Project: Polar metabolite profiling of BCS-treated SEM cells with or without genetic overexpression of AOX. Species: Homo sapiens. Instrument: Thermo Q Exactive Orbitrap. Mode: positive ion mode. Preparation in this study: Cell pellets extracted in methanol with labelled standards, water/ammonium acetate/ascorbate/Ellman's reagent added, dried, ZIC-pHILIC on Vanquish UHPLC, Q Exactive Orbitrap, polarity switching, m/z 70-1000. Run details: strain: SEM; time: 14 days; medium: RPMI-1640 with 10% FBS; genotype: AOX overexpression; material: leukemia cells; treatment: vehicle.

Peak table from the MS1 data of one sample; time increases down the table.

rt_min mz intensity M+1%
8.98 465.013 1.0e5 -
8.98 307.064 9.9e4 -
8.98 488.233 7.6e4 -
8.98 430.226 7.2e4 -
8.98 222.097 5.9e4 -
9.01 338.340 5.2e5 21
9.01 167.048 4.4e5 -
9.01 395.024 3.2e5 -
9.01 376.049 3.1e5 -
9.01 611.080 2.9e5 -
9.01 108.011 2.5e5 -
9.01 388.033 2.2e5 -
9.01 214.995 2.0e5 -
9.01 173.055 1.9e5 -
9.01 97.028 1.8e5 -
9.01 195.052 1.6e5 -
9.01 144.040 1.5e5 -
9.01 410.071 9.5e4 -
9.01 270.009 8.9e4 -
9.03 85.028 5.4e5 -
9.03 240.047 2.1e5 -
9.03 146.980 2.0e5 -
9.03 115.039 1.9e5 -
9.03 278.086 1.5e5 -
9.03 442.044 1.5e5 -
9.03 175.005 1.4e5 -
9.03 143.048 1.3e5 -
9.03 233.112 1.2e5 -
9.03 502.030 1.1e5 -
9.03 178.070 9.6e4 -
9.03 111.025 8.5e4 -
9.03 262.020 7.4e4 -
9.03 166.086 6.1e4 -
9.05 92.016 5.3e5 -
9.05 206.065 3.8e5 -
9.05 146.044 2.9e5 -
9.05 413.036 2.5e5 -
9.05 272.042 2.2e5 -
9.05 485.073 2.0e5 -
9.05 386.090 1.9e5 -
